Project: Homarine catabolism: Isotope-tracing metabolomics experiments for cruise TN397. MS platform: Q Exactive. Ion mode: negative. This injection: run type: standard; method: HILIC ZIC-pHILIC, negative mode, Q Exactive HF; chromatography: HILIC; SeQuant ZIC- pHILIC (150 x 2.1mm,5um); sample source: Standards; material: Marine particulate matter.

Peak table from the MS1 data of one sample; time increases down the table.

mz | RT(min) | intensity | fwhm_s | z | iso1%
172.007 | 17.44 | 3.8e4 | 9 | - | -
89.980 | 17.46 | 5.1e4 | 17 | - | -
80.011 | 17.46 | 4.0e4 | 6 | - | -
149.071 | 17.47 | 4.1e4 | 10 | - | -
126.019 | 17.47 | 3.9e4 | 14 | - | -
82.960 | 17.50 | 7.1e4 | 17 | - | -
91.039 | 17.50 | 6.3e4 | 73 | - | -
147.056 | 17.50 | 6.0e4 | 27 | - | -
61.018 | 17.52 | 3.5e5 | 11 | - | -
112.998 | 17.52 | 1.8e5 | 31 | - | -
92.050 | 17.52 | 1.3e5 | 51 | - | -
93.020 | 17.52 | 1.0e5 | 18 | - | -
68.024 | 17.52 | 8.1e4 | 36 | - | -
157.012 | 17.52 | 5.5e4 | 22 | - | -
228.070 | 17.52 | 4.4e4 | 13 | - | -
98.966 | 17.53 | 1.4e5 | 56 | - | -
122.024 | 17.53 | 5.5e4 | 24 | - | -
111.038 | 17.53 | 4.0e4 | 6 | - | -
152.082 | 17.53 | 3.9e4 | 10 | - | -
61.002 | 17.55 | 3.4e5 | 8 | - | -
108.032 | 17.55 | 5.0e4 | 55 | - | -
61.010 | 17.55 | 4.4e4 | 15 | - | -
153.066 | 17.55 | 4.3e4 | 21 | - | -
61.036 | 17.59 | 1.2e5 | 23 | - | -
112.051 | 17.59 | 5.4e4 | 17 | - | -
207.953 | 17.59 | 4.6e4 | 47 | - | -
182.047 | 17.59 | 3.9e4 | 21 | - | -
112.936 | 17.61 | 2.1e5 | 17 | - | -
213.089 | 17.61 | 7.8e4 | 7 | - | -
141.030 | 17.61 | 6.6e4 | 79 | - | -
94.963 | 17.61 | 6.6e4 | 4 | - | -
141.066 | 17.61 | 6.3e4 | 54 | - | -
144.020 | 17.61 | 4.6e4 | 6 | - | -
168.077 | 17.64 | 5.8e4 | 14 | - | -
122.055 | 17.64 | 5.5e4 | 11 | - | -
115.075 | 17.65 | 3.0e5 | 613 | - | -
61.027 | 17.65 | 1.0e5 | 29 | - | -
164.065 | 17.65 | 5.9e4 | 30 | - | -
190.062 | 17.65 | 5.5e4 | 13 | - | -
219.089 | 17.67 | 6.3e4 | 23 | - | -
61.005 | 17.67 | 5.5e4 | 14 | - | -
119.043 | 17.67 | 4.7e4 | 11 | - | -
227.076 | 17.67 | 4.0e4 | 24 | - | -
93.000 | 17.68 | 4.3e4 | 12 | - | -
210.059 | 17.70 | 1.5e5 | 28 | - | -
182.057 | 17.70 | 5.4e4 | 18 | - | -
96.056 | 17.72 | 2.5e5 | 138 | - | -
104.024 | 17.72 | 1.7e5 | 12 | - | -
158.047 | 17.72 | 1.2e5 | 51 | - | -
112.014 | 17.72 | 9.2e4 | 21 | - | -
148.062 | 17.72 | 8.6e4 | 33 | - | -
155.036 | 17.72 | 8.1e4 | 7 | - | -
162.030 | 17.72 | 6.5e4 | 32 | - | -
237.089 | 17.72 | 6.4e4 | 17 | - | -
96.032 | 17.72 | 5.2e4 | 8 | - | -
108.027 | 17.72 | 4.8e4 | 6 | - | -
185.046 | 17.72 | 4.7e4 | 8 | - | -
119.048 | 17.72 | 4.0e4 | 13 | - | -
135.067 | 17.73 | 1.3e5 | 58 | - | -
160.062 | 17.73 | 1.2e5 | 24 | - | -
158.072 | 17.73 | 1.0e5 | 8 | - | -
119.035 | 17.73 | 8.9e4 | 20 | - | -
115.050 | 17.73 | 8.2e4 | 16 | - | -
80.024 | 17.73 | 7.7e4 | 45 | - | -
123.030 | 17.73 | 7.2e4 | 66 | - | -
226.074 | 17.73 | 6.3e4 | 18 | - | -
137.071 | 17.73 | 5.9e4 | 34 | - | -
69.016 | 17.73 | 5.8e4 | 9 | - | -
127.014 | 17.73 | 5.6e4 | 66 | - | -
155.046 | 17.73 | 5.2e4 | 41 | - | -
92.013 | 17.73 | 4.1e4 | 15 | - | -
187.098 | 17.73 | 3.9e4 | 7 | - | -
113.035 | 17.75 | 2.2e5 | 71 | - | -
134.071 | 17.75 | 1.7e5 | 74 | - | -
211.074 | 17.75 | 5.5e4 | 17 | - | -
135.982 | 17.75 | 5.5e4 | 22 | - | -
192.077 | 17.75 | 5.5e4 | 6 | - | -
156.041 | 17.75 | 4.2e4 | 22 | - | -
114.055 | 17.75 | 4.2e4 | 16 | - | -
61.017 | 17.76 | 4.6e5 | 14 | - | -
157.051 | 17.76 | 4.5e5 | 183 | 1 | 10
171.067 | 17.76 | 4.4e5 | 196 | 1 | 12
186.078 | 17.76 | 3.2e5 | 85 | - | -
177.078 | 17.76 | 2.8e5 | 29 | - | -
108.056 | 17.76 | 2.1e5 | 104 | - | -
198.078 | 17.76 | 1.9e5 | 17 | - | -
96.008 | 17.76 | 1.7e5 | 140 | - | -
243.100 | 17.76 | 9.6e4 | 16 | - | -
191.093 | 17.76 | 9.4e4 | 32 | - | -
117.045 | 17.76 | 9.0e4 | 11 | - | -
213.089 | 17.76 | 8.7e4 | 20 | - | -
93.028 | 17.76 | 7.5e4 | 51 | - | -
172.051 | 17.76 | 7.2e4 | 15 | - | -
177.041 | 17.76 | 6.5e4 | 49 | - | -
203.057 | 17.76 | 6.5e4 | 30 | - | -
217.073 | 17.76 | 6.4e4 | 10 | - | -
78.918 | 17.76 | 6.0e4 | 39 | - | -
176.065 | 17.76 | 5.6e4 | 6 | - | -
103.029 | 17.76 | 5.2e4 | 14 | - | -
207.089 | 17.76 | 5.1e4 | 13 | - | -
